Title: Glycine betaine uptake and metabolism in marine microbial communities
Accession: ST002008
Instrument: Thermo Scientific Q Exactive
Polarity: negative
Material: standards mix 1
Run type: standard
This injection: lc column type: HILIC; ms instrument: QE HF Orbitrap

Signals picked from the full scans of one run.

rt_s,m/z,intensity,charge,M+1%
1210,213.0729,1.7e5,-,-
1210,185.0826,1.5e5,-,-
1210,174.0667,1.3e5,-,-
1210,157.0862,1.2e5,-,-
1211,85.0284,1.4e5,-,-
1211,214.0809,9.6e4,-,-
1213,60.9792,2.7e5,-,-
1215,146.0351,2.4e5,-,-
1215,292.9063,1.0e5,-,-
1216,60.9735,2.0e5,-,-
1216,227.9886,1.8e5,-,-
1216,286.9228,1.4e5,-,-
1216,138.0188,1.4e5,-,-
1216,171.1384,1.2e5,-,-
1217,190.0729,2.0e5,-,-
1218,113.0346,1.9e5,-,-
1218,112.9982,1.6e5,-,-
1219,60.9474,2.6e5,-,-
1219,166.0615,2.5e5,-,-
1219,100.0393,2.1e5,-,-
1219,191.0570,1.9e5,-,-
1219,210.0593,1.4e5,-,-
1219,183.0671,1.1e5,-,-
1220,118.0401,4.5e5,-,-
1220,201.0778,1.9e5,-,-
1220,188.0572,1.5e5,-,-
1220,156.9076,1.3e5,-,-
1220,239.9232,1.1e5,-,-
1221,133.0510,4.0e5,-,-
1221,216.0890,2.4e5,-,-
1221,116.0244,2.0e5,-,-
1221,89.0134,1.9e5,-,-
1222,95.0240,6.5e5,-,-
1222,61.0170,5.9e5,-,-
1222,130.0402,5.8e5,-,-
1222,149.0460,4.9e5,-,-
1222,159.0669,4.8e5,-,-
1222,90.0086,4.5e5,-,-
1222,121.0397,4.4e5,-,-
1222,65.9972,4.4e5,-,-
1222,93.0083,4.3e5,-,-
1222,189.0777,3.7e5,-,-
1222,111.0189,3.6e5,-,-
1222,152.0457,3.4e5,-,-
1222,137.0347,3.4e5,-,-
1222,147.0668,3.3e5,-,-
1222,140.0457,2.6e5,-,-
1222,123.0190,2.6e5,-,-
1222,96.0556,2.5e5,-,-
1222,164.0458,2.5e5,-,-
1222,172.0622,2.3e5,-,-
1222,135.0555,2.3e5,-,-
1222,94.0287,2.2e5,-,-
1222,120.0193,2.2e5,-,-
1222,138.0300,2.2e5,-,-
1222,150.0301,1.9e5,-,-
1222,72.0079,1.9e5,-,-
1222,184.0622,1.9e5,-,-
1222,134.0715,1.8e5,-,-
1222,210.0784,1.8e5,-,-
1222,191.0934,1.7e5,-,-
1222,205.0729,1.7e5,-,-
1222,100.0029,1.6e5,-,-
1222,151.0504,1.4e5,-,-
1222,169.0514,1.4e5,-,-
1222,162.0778,1.3e5,-,-
1222,96.9874,1.2e5,-,-
1222,164.0823,1.1e5,-,-
1223,175.0619,4.9e5,-,-
1223,173.0826,2.2e5,-,-
1223,179.0569,1.4e5,-,-
1224,418.8665,2.0e5,-,-
1224,124.0007,1.4e5,-,-
1224,85.0284,1.2e5,-,-
1227,372.8939,1.1e5,-,-
1228,246.9301,3.3e5,-,-
1228,60.9782,2.0e5,-,-
1228,165.0186,1.2e5,-,-
1229,61.0268,2.9e5,-,-
1229,356.8839,1.3e5,-,-
1230,228.9317,4.3e5,-,-
1230,188.9389,2.7e5,-,-
1230,283.9067,1.8e5,-,-
1230,303.9028,1.7e5,-,-
1230,215.0740,1.5e5,-,-
1230,166.9567,3.8e5,-,-
1231,336.8888,1.8e5,-,-
1231,298.9404,8.1e4,-,-
1232,294.9039,2.3e5,-,-
1232,110.0430,1.2e5,-,-
1233,345.8880,1.4e5,-,-
1234,60.8696,5.7e5,-,-
1234,60.9670,3.9e5,-,-
1234,60.9735,2.1e5,-,-
1234,259.9196,2.0e5,-,-
1234,334.8967,1.8e5,-,-
1234,352.8945,1.7e5,-,-
1235,210.0592,2.0e5,-,-
1235,107.9330,1.0e5,-,-
1236,134.9846,2.6e5,-,-
1236,171.1384,1.6e5,-,-
1236,112.9982,1.1e5,-,-
1237,122.9665,5.0e5,-,-
1237,524.8302,1.1e5,-,-
1238,162.9594,5.4e5,-,-
1238,61.0047,2.1e5,-,-
1240,180.9575,4.2e5,-,-
1241,100.0029,1.2e5,-,-
1241,184.9674,1.2e5,-,-
1242,345.8882,1.3e5,-,-
1242,303.9026,1.3e5,-,-
1243,144.9746,3.3e5,-,-
1243,312.9021,2.9e5,-,-
1243,151.0505,1.4e5,-,-
1243,227.9883,1.4e5,-,-
1243,124.0006,1.2e5,-,-
1244,60.9791,3.6e5,-,-
1244,61.0359,2.7e5,-,-
1244,200.9570,2.2e5,-,-
1244,138.0300,2.0e5,-,-
1244,138.0188,1.6e5,-,-
1245,84.0192,2.3e5,-,-
1245,61.9983,2.2e5,-,-
1245,72.9919,1.2e5,-,-
1245,214.0807,1.2e5,-,-
1246,129.0912,2.0e5,-,-
1246,129.0548,1.8e5,-,-
1247,156.9423,2.7e5,-,-
1249,60.9669,4.6e5,-,-
1249,140.9647,4.5e5,-,-
1249,400.8684,1.6e5,-,-
1250,336.8891,1.4e5,-,-
1250,199.1699,1.2e5,-,-
1251,61.0170,5.7e5,-,-
1251,89.0232,1.2e5,-,-
1251,147.0303,1.1e5,-,-
1252,125.0346,4.2e5,-,-
1252,99.0189,4.1e5,-,-
1252,61.0032,3.9e5,-,-
1252,75.9934,3.5e5,-,-
1252,94.0035,2.8e5,-,-
1252,69.0082,2.4e5,-,-
1252,89.0134,1.7e5,-,-
1252,96.9874,1.7e5,-,-
1252,188.0573,1.6e5,-,-
1252,160.0621,1.5e5,-,-
1252,116.9334,1.2e5,-,-
1254,65.9973,4.2e5,-,-
1254,96.9686,9.4e4,-,-
1255,124.0506,4.9e5,-,-
1255,76.9868,2.7e5,-,-
1255,128.0343,1.5e5,-,-
1255,104.0243,1.3e5,-,-
1257,60.9567,3.7e5,-,-
1257,102.0549,1.2e5,-,-
1258,226.0542,2.2e5,-,-
1259,60.9671,5.4e5,-,-
1259,98.0348,1.7e5,-,-
1259,100.0029,1.3e5,-,-
1259,484.8380,1.3e5,-,-
1260,133.0591,1.6e5,-,-
1260,205.0728,1.3e5,-,-
1260,61.0269,3.8e5,-,-
1260,259.9198,1.9e5,-,-
1260,215.0740,1.5e5,-,-
1260,107.0371,1.4e5,-,-
1260,331.0002,1.1e5,-,-
1261,90.0086,6.6e5,-,-
1261,159.0669,6.1e5,-,-
1261,162.0666,5.6e5,-,-
1261,133.0398,4.9e5,-,-
1261,93.0083,4.5e5,-,-
1261,187.0620,4.4e5,-,-
1261,119.0241,3.7e5,-,-
1261,123.0190,3.1e5,-,-
1261,191.0571,2.8e5,-,-
1261,139.0504,2.5e5,-,-
1261,201.0779,2.4e5,-,-
1261,174.0666,2.1e5,-,-
1261,178.0616,2.0e5,-,-
1261,312.9022,2.0e5,-,-
1261,134.0714,1.7e5,-,-
1261,199.0621,1.6e5,-,-
1261,120.0193,1.6e5,-,-
1261,151.0506,1.6e5,-,-
1261,184.0623,1.5e5,-,-
1261,230.1047,1.1e5,-,-
1262,108.0556,1.2e5,-,-
1263,112.9982,1.5e5,-,-
1263,336.8885,8.8e4,-,-
1264,60.9474,2.6e5,-,-
1265,165.0186,1.3e5,-,-
1266,132.9834,1.8e5,-,-
1267,61.0043,3.2e5,-,-
1267,210.0592,1.3e5,-,-
1268,96.9686,1.1e5,-,-
1269,298.9408,2.0e5,-,-
1269,227.9817,1.4e5,-,-
1269,250.9209,1.2e5,-,-
1270,112.9845,3.1e5,-,-
